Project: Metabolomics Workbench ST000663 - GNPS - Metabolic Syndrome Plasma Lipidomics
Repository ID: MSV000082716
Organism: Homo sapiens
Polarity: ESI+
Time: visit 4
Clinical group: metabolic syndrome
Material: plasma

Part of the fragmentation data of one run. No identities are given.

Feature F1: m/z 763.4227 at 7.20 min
mz,intensity
184.0736,100
185.0764,8
124.9997,4

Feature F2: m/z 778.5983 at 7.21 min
mz,intensity
637.5522,100
389.3056,50
386.2766,35
387.2799,26
385.2733,22
390.2763,18
393.2933,16
392.2918,15
394.2968,11
512.3040,6
760.5573,6
415.3249,4
308.3001,3
636.5355,3

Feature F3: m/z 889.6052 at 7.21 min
mz,intensity
799.5102,100
889.6072,78
219.1732,63
788.6151,36
524.2739,18
581.3472,15
686.3709,15
807.6456,12
742.4343,10
362.1695,9
743.4579,9
184.0675,8
687.3778,7
217.1557,7

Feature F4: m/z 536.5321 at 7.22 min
mz,intensity
265.2713,100
266.2733,55
264.2681,55
503.1089,47
281.0557,43
518.5302,33
519.1312,26
415.0271,22
415.0487,16
282.2777,16
252.2731,15
519.1509,14
253.2787,12
284.2955,12

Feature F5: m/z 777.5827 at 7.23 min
mz,intensity
386.2776,100
385.2739,88
636.5446,50
392.2939,46
393.2951,36
508.2832,11
509.2914,10
307.3014,9
775.0551,8
308.3042,6
294.3240,6
759.5382,6
635.5341,5
295.3205,4

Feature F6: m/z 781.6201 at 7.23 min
mz,intensity
781.6128,100
640.5718,13
598.5536,10
722.5509,9
722.5328,5
612.5394,4
391.3116,2
184.0730,1
508.3938,1
746.6181,1
391.2828,1
86.1014,1
758.5720,1
722.6014,1

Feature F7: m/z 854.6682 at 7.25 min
mz,intensity
796.6174,100
184.0735,17
794.6088,2

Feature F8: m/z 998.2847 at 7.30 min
mz,intensity
998.2846,100
371.1020,22
355.0707,20
445.1188,18
429.0869,17
963.2561,14
503.1062,9
341.0203,8
281.0523,8
519.1432,4
267.0024,2
299.0632,2
221.0883,2
359.0348,2

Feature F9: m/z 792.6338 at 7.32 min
mz,intensity
792.6266,100
184.0730,12
185.0766,5
186.0768,5
790.1188,3
651.5461,1
187.0829,1
607.5573,1
188.0843,1

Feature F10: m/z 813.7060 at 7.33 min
mz,intensity
184.0737,100
185.0766,34
186.0780,11
795.6614,8
811.0546,3
125.0005,3

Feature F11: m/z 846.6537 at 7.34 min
mz,intensity
788.6143,100
184.0732,36

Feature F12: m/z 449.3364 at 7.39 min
mz,intensity
59.0637,100

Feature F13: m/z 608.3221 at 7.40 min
mz,intensity
608.3284,100
573.4824,12
337.1821,9
282.1176,7
280.1156,7
552.2574,6
279.1129,6
336.1815,6
281.1212,6
273.2091,5
337.1971,5
242.0726,4
313.2817,3
223.0533,3

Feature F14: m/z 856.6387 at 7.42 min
mz,intensity
856.6396,100
798.6341,31
184.0729,19
796.6138,6
761.5309,5
798.7007,3
827.6743,2
797.6299,2
737.5601,1

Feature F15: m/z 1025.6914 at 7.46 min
mz,intensity
1025.6956,100
840.4822,69
896.5453,36
952.6033,32
784.4128,20
183.1367,14
794.4728,9
678.3814,8
728.3582,6
990.6653,6
734.4374,5
622.3147,5
738.4181,4
764.4713,3

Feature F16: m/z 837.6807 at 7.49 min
mz,intensity
837.6744,100
184.0733,32
778.5388,11
654.5481,6
778.5859,4
632.5692,2
653.5421,2
834.9615,1
185.0777,1
819.6772,1
124.9992,1
777.5450,1
146.9827,1

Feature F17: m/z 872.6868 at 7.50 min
mz,intensity
814.6258,100
184.0730,16

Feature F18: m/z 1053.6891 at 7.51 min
mz,intensity
1053.6816,100
1018.6498,47
219.1738,30
1036.6593,20
582.3153,12
800.4794,11
962.5828,10
744.4152,7
906.5187,6
980.5969,5
850.4736,4
211.1330,4
752.4640,4
762.4338,4

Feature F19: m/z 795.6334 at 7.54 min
mz,intensity
795.6262,100
736.5576,20
612.5662,11
184.0741,2

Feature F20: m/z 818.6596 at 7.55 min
mz,intensity
760.5812,100
656.6171,66
638.6049,41
184.0732,35
759.5267,21
616.5980,19
789.1010,18
598.5940,13
633.5779,12
800.6693,10
620.5921,8
815.6291,6
758.5215,5
815.9799,5

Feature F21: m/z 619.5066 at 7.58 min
mz,intensity
619.5069,100
563.4426,25
297.1492,22
507.3847,3
299.1638,2
241.0872,2
562.4480,1
353.2073,1
243.1009,1
413.3445,1
562.4312,1
535.4497,1
325.1780,1
414.3390,1

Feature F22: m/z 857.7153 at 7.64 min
mz,intensity
799.6673,100
857.7125,23
184.0736,17

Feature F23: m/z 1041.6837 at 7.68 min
mz,intensity
1041.6790,100
219.1757,44
892.5778,15
456.2561,15
825.5663,14
670.2661,13
468.2490,12
782.4009,12
570.3190,12
752.4618,8
602.3699,8
384.1865,7
652.2653,6
892.6140,5

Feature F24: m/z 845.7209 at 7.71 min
mz,intensity
787.6661,100
184.0732,19
845.7139,12

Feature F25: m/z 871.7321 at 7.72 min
mz,intensity
813.6830,100
184.0734,18
871.7341,12

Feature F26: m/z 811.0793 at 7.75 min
mz,intensity
751.5778,100
627.5877,65
184.0730,17
626.5845,10
750.5784,9

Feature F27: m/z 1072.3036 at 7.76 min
mz,intensity
1072.2980,100
445.1169,18
355.0677,17
371.1046,13
1037.2692,11
503.1036,9
341.0149,8
429.0844,7
429.1043,5
281.0517,4
519.1381,4
297.0783,3
299.0623,3
415.0303,2

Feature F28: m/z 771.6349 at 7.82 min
mz,intensity
771.6298,100
630.6165,79
612.6099,27
184.0744,8
753.6552,7
753.6238,5
710.5775,5
264.2635,4
390.3781,4
754.6263,2

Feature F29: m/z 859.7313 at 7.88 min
mz,intensity
801.6794,100
184.0731,19

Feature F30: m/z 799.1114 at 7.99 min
mz,intensity
391.2820,100
313.2738,85
339.2914,63
184.0711,61
577.5236,57
149.0225,25
780.6841,20
618.6347,18
167.0362,17
577.5555,17
737.5496,11
257.2452,9
780.6466,8
113.1339,6

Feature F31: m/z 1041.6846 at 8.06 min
mz,intensity
1041.6875,100
219.1743,76
899.5503,70
825.5482,26
838.4642,20
658.2749,16
564.2318,16
714.3397,13
620.2974,12
782.3981,10
676.3593,7
163.1110,7
458.1912,6
602.3561,6

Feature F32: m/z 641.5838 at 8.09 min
mz,intensity
606.5458,100
641.5827,50
341.2955,39
340.2912,39
339.2910,28
342.2940,15
604.5334,12
605.5423,11
603.5392,11
624.5549,7
342.3104,6
265.2628,3

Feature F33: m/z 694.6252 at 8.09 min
mz,intensity
579.5327,100
694.6248,4
407.2635,3
369.3495,3
634.4750,2
677.5577,2

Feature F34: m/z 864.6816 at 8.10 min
mz,intensity
864.6803,100
847.4377,19
184.0724,14
805.6036,5
805.6330,3
847.6859,2
685.6681,2
681.5751,2
685.6282,1
847.4876,1
806.5870,1
847.3900,1
681.6282,1
293.3253,1

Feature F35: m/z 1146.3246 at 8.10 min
mz,intensity
1146.3208,100
371.1006,14
355.0696,13
1111.2842,11
429.0853,10
445.1189,9
503.1060,5
341.0210,3
281.0485,3
577.1290,2
835.1780,1
519.1296,1
835.6767,1
651.1381,1

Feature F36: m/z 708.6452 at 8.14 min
mz,intensity
708.6400,100
88.1126,92
691.5360,27
667.2472,26
667.2237,16
621.5926,13
648.4272,12
631.5028,10
691.5663,8
648.5052,8
648.4483,6
337.2767,6
551.3279,6
648.4695,6

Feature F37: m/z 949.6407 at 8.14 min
mz,intensity
949.6389,100
219.1742,41
876.5499,27
932.6136,22
820.4890,17
255.1383,15
311.2004,12
764.4223,8
199.0745,4
658.3891,3
714.4382,2
708.3686,2
367.2589,1
889.6130,1

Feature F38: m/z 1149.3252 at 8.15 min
mz,intensity
1149.3256,100
838.6868,15
837.6783,11
1114.2781,10
355.0674,9
826.1550,7
758.5997,7
429.0934,6
447.1109,5
446.1188,5
430.0845,4
445.1175,4
826.6926,3
371.0970,3

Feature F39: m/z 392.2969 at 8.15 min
mz,intensity
149.0238,100
150.0273,52
280.1635,14
167.0339,13
168.0385,8
271.9386,7
279.1640,7
122.0329,5
71.0898,5
289.9468,3
57.0733,2
113.1359,2
121.0268,2

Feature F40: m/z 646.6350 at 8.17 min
mz,intensity
628.5995,100
262.2511,28
264.2675,22
610.5872,9
280.2625,5
282.2800,3
250.2534,3

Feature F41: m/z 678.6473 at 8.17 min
mz,intensity
678.6449,100
381.2999,37
573.4772,21
661.5464,15
59.0626,12
407.3139,11
379.3029,9
264.2687,8
379.2801,7
262.2529,7
407.3303,4
661.5195,4

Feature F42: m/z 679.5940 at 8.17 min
mz,intensity
679.5900,100
59.0638,27
379.2848,8
662.5217,7
662.4691,5
381.3040,3
184.0808,2
161.1152,2
380.2947,1

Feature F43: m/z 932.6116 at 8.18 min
mz,intensity
874.6431,100
815.7137,70
876.5499,36
219.1678,34
255.1422,32
199.0715,26
764.4153,25
634.3992,8
184.0646,4
184.0780,4

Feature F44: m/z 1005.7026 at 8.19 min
mz,intensity
1005.6998,100
932.6147,79
311.2003,70
876.5711,44
988.6774,35
219.1723,34
255.1385,30
876.5469,26
988.6481,19
904.7010,18
367.2700,13
585.5110,12
906.7355,10
820.5001,10

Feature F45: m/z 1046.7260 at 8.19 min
mz,intensity
1046.7191,100
817.6873,13
852.6473,5
59.0638,2

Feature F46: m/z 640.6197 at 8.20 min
mz,intensity
605.5370,100
640.6187,44
622.6107,20
341.2997,12
342.3027,10
340.2873,10
604.5356,8
339.2906,7
338.2744,6
282.2845,5
603.5433,4
623.5421,4
343.3157,3

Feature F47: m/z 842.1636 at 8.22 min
mz,intensity
184.0730,100
842.1600,91
632.6302,7
654.6189,6
778.6041,5
837.6674,4
839.0137,4
125.0004,3
526.3409,2
823.7115,2

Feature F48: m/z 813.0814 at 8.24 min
mz,intensity
184.0723,100
794.6753,28
632.6212,25
650.6412,12
264.2674,9
185.0778,9
808.6249,8
632.6469,8
634.6270,5
620.6227,5
614.6178,5
810.0703,5
809.6426,3
671.6222,3

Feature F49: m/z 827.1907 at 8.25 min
mz,intensity
815.6965,100
816.7007,71
827.1848,68
184.0729,50
778.6049,41
779.6135,24
654.6158,16
655.6184,14
614.6199,6
797.6481,5
632.6283,4
797.6973,4
615.6251,3
633.6400,3

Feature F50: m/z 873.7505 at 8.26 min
mz,intensity
815.6974,100
184.0730,17
873.7520,14

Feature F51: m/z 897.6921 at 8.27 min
mz,intensity
837.6742,100
897.6846,26
778.6063,14
845.6669,4

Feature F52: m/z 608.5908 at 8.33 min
mz,intensity
590.5862,100
236.2379,33
608.5941,19
250.2529,14
572.5758,9
254.2480,4
224.2388,3
560.5765,3
264.2684,2

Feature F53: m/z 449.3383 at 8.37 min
mz,intensity
59.0640,100
449.3404,60
428.8235,5
386.2913,4
59.0843,3

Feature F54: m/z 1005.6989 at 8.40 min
mz,intensity
988.7708,100
282.2788,51
308.2940,42
988.6696,32
609.5200,31
988.7042,26
552.3429,25
904.7180,24
219.1751,22
932.6134,16
583.5088,15
391.2849,15
770.5120,13
876.5516,12

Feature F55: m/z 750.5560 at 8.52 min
mz,intensity
750.5550,100
88.1137,11
630.6025,6
369.3445,3
163.0755,3
644.5898,2
102.1268,1
391.2920,1

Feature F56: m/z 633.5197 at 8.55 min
mz,intensity
633.5225,100
559.4677,15
615.5151,9
299.1616,8
605.5522,7
233.1924,7
266.2751,6
243.1025,4
605.5209,4
264.2639,2

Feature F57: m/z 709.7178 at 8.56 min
mz,intensity
709.7137,100
88.1138,32
604.5967,21
622.6117,12
236.2422,4
369.3430,3
264.2682,3
282.2785,2
622.6392,1
436.2794,1
707.4451,1
369.3546,1
59.0614,1

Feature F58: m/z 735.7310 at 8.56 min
mz,intensity
735.7305,100
88.1143,31
630.6202,26
648.6339,11
262.2621,5
282.2791,4
264.2652,4
339.2964,3
447.3241,3
184.0723,2
622.6154,2
575.4308,2
718.5312,2
630.6722,1

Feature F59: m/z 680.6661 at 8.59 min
mz,intensity
663.4513,100
680.6615,63
575.5003,36
607.3900,33
407.3150,33
383.3167,26
495.2648,21
551.3274,21
369.3503,10
381.2981,9
662.6439,9
379.2834,7
59.0631,6
603.5314,4

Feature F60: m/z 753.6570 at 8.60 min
mz,intensity
671.5911,100
59.0611,59
362.2715,35
671.6463,25

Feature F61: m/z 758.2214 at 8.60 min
mz,intensity
758.2202,100
503.1062,15
281.0507,14
429.0882,9
341.0172,7
415.0337,6
355.0692,6
299.0615,4
221.0846,4
359.0294,2
147.0652,1
326.9683,1
207.0327,1
295.1030,1

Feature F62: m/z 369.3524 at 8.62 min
mz,intensity
369.3480,100
266.9795,21
266.9954,8
81.0730,8
173.1502,6
164.9540,6
259.2335,5
161.1362,5
123.1180,4
149.1306,4
233.2330,4
215.1769,4
97.1002,3
151.1496,3

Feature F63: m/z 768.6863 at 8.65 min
mz,intensity
768.6778,100
627.5478,26
361.2715,26
184.0718,25
88.1138,22
310.3046,16
579.5410,9
119.0265,8
579.5195,6
495.4125,6
751.5439,5
311.3173,5
310.3208,5
627.5018,4

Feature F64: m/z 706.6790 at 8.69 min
mz,intensity
706.6731,100
385.3435,28
409.3346,25
547.4781,22
601.5074,14
407.3228,13
59.0621,12
339.2909,11
461.3610,10
630.6139,9
435.3487,9
671.5590,9
184.0752,8
261.2167,8

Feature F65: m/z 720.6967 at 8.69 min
mz,intensity
720.6932,100
579.5303,47
391.2851,18
313.1444,18
59.0633,17
369.3602,10
644.6335,8
652.6851,7
590.4627,6
184.0681,6
205.0867,5
703.5966,4
370.3600,3
88.1132,2

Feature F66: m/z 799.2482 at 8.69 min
mz,intensity
799.2447,100
391.2921,60
391.2733,28
149.0251,22
184.0723,16
167.0341,9
59.0604,7
728.5536,6
59.0677,2

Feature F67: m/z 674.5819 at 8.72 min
mz,intensity
674.5864,100
658.6123,20
638.6219,5
418.3388,4
656.6452,4
657.4763,3
658.5751,2
657.4274,2
656.6207,2
369.3463,1

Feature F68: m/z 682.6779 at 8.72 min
mz,intensity
619.6172,100
682.6797,90
665.4588,67
553.3354,28
647.5828,22
552.3231,17
265.2696,16
665.5535,12
264.2764,11
665.5929,10
637.6129,10
59.0620,10
497.2751,9
496.2704,9

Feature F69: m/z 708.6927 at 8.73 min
mz,intensity
708.7012,100
59.0621,16
691.4822,14
387.3582,11
663.4505,10
667.2287,5
88.1119,4
412.3537,4
371.3771,3
649.5300,2
317.1623,2
278.2856,1

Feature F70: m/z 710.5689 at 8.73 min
mz,intensity
633.5206,100
577.4597,34
710.5697,20
311.1641,6
521.4009,4
575.4410,3
219.1729,3

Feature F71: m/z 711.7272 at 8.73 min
mz,intensity
634.5291,100
578.4645,35
711.7306,7
577.4628,7
633.5215,6
312.1701,4
311.1636,4
576.4549,3
255.1028,3
219.1729,3
522.4053,3
88.1130,3
576.4391,3
521.3940,2

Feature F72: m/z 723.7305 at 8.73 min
mz,intensity
723.7342,100
88.1134,36
370.3553,24
618.6155,19
369.3526,17
636.6277,6
264.2694,4
688.5621,2
706.5045,2
301.2167,2
302.2218,2
319.2252,1
670.5683,1
243.2100,1

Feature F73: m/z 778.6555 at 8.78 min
mz,intensity
743.6241,100
491.3375,29
778.6487,23
388.3471,15
761.6188,14
760.7448,14
761.6384,12
489.3227,9
461.2825,8
221.0449,8
473.3200,8
184.0737,7
237.0399,7
719.5696,7

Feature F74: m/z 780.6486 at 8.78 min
mz,intensity
597.4903,100
102.1283,71
745.6312,68
721.4843,67
577.4613,64
257.1169,46
479.3753,45
721.4590,41
575.5078,39
184.0743,35
633.5248,29
605.5438,22
521.3878,21
100.1104,19

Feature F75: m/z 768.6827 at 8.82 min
mz,intensity
768.6804,100
88.1136,16
579.5366,7
467.3747,6
495.4021,6
184.0734,3
89.1159,1
545.4722,1
692.5745,1
692.5602,1

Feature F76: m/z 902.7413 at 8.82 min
mz,intensity
629.4731,100
843.6243,77
575.5031,52
605.4754,36
867.7022,29
719.6414,19
885.6951,18
603.4551,17
885.7261,12
577.5208,11
815.7067,11
184.0740,9
293.2162,9
631.4987,9

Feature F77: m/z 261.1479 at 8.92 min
mz,intensity
98.9758,100
158.9971,38
99.9815,36
141.0370,29
141.0055,26
116.9905,13
201.0622,11
159.9943,5

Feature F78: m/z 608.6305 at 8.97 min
mz,intensity
608.6334,100
590.6210,42
268.2999,35
340.3552,13
286.3154,4
591.5697,1
606.6921,1
133.0860,1
591.3506,1
591.3849,1
589.5125,1

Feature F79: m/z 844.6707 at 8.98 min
mz,intensity
195.0361,100
672.6255,50
786.5840,33
184.0735,29
748.5917,23
827.6917,17
724.5839,16
827.6618,15
748.6233,15
243.0784,9
116.9679,9
575.5079,8
827.7532,7
786.6221,7

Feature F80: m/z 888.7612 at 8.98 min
mz,intensity
853.7277,100
888.7580,84
573.4865,16
599.5019,14
597.4839,12
575.5027,8
591.4960,7
828.6022,6
835.7147,6
571.4722,5
590.4830,5
871.7130,5
871.7447,5
787.6019,4

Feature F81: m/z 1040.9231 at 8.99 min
mz,intensity
632.6324,100
650.6384,57
614.6213,7
264.2689,6
731.5046,3

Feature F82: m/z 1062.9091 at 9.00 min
mz,intensity
672.6245,100
1062.9020,56
413.2661,11
1045.8273,8
632.6321,3
310.3118,2

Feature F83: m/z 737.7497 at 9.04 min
mz,intensity
737.7458,100
88.1134,32
632.6315,20
650.6423,9
264.2683,4
702.5749,3
720.5180,3
720.5827,2
59.0633,2
614.6226,2
646.6505,1
579.5328,1
619.5083,1

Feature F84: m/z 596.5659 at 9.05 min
mz,intensity
323.2943,100
297.2778,82
596.5618,63
579.5412,9
561.4977,5
295.2616,4
429.3442,3
579.5518,3
579.5792,3
578.5298,3
322.2666,2

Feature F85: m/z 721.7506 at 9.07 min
mz,intensity
721.7542,100
88.1135,40
370.3553,38
369.3522,33
634.6469,22
686.6315,18
653.6597,14
703.5651,11
580.5391,10
635.6490,7
686.5578,7
619.5031,5
335.2250,5
336.2284,5

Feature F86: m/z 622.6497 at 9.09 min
mz,intensity
622.6435,100
323.2945,52
604.6384,35
282.3148,23
321.2784,9
268.3005,9
300.3231,6
340.3508,5
325.3128,4
509.3831,2
236.2352,2
566.4507,2
354.3846,1
81.0696,1

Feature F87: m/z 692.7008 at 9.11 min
mz,intensity
692.6984,100
674.6641,43
675.5020,29
657.5765,28
675.5918,21
369.3479,21
59.0641,17
414.2792,17
413.2686,17
342.9556,15
675.2415,14
292.3006,14
88.1133,12
59.0677,11

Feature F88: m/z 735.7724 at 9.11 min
mz,intensity
576.5049,100
462.3680,25
575.5004,22
438.3677,18
461.3605,16
437.3648,13
735.7798,13
548.4710,6
700.6359,6
184.0722,6
718.6074,5
433.3332,5
490.3998,5
435.3494,4

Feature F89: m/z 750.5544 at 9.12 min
mz,intensity
750.5571,100
709.3837,31
88.1142,11
450.3495,4
369.3542,3
690.5988,3
163.0732,2
360.1795,2
732.5811,2
709.4275,1
707.1643,1
432.3319,1

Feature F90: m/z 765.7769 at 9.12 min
mz,intensity
765.7788,100
102.1285,35
580.5362,19
648.6580,7
485.3670,6
88.1138,5
646.6574,4
579.5212,3
664.6605,3
483.3470,3
579.5423,3
264.2631,2
666.6799,2
646.6358,2

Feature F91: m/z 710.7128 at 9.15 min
mz,intensity
710.7116,100
493.4220,80
439.3795,60
411.3481,58
521.4575,45
465.3981,30
665.6636,24
647.6372,20
59.0645,17
647.6604,16
437.3619,12
693.6031,11
430.3757,10
675.6199,8
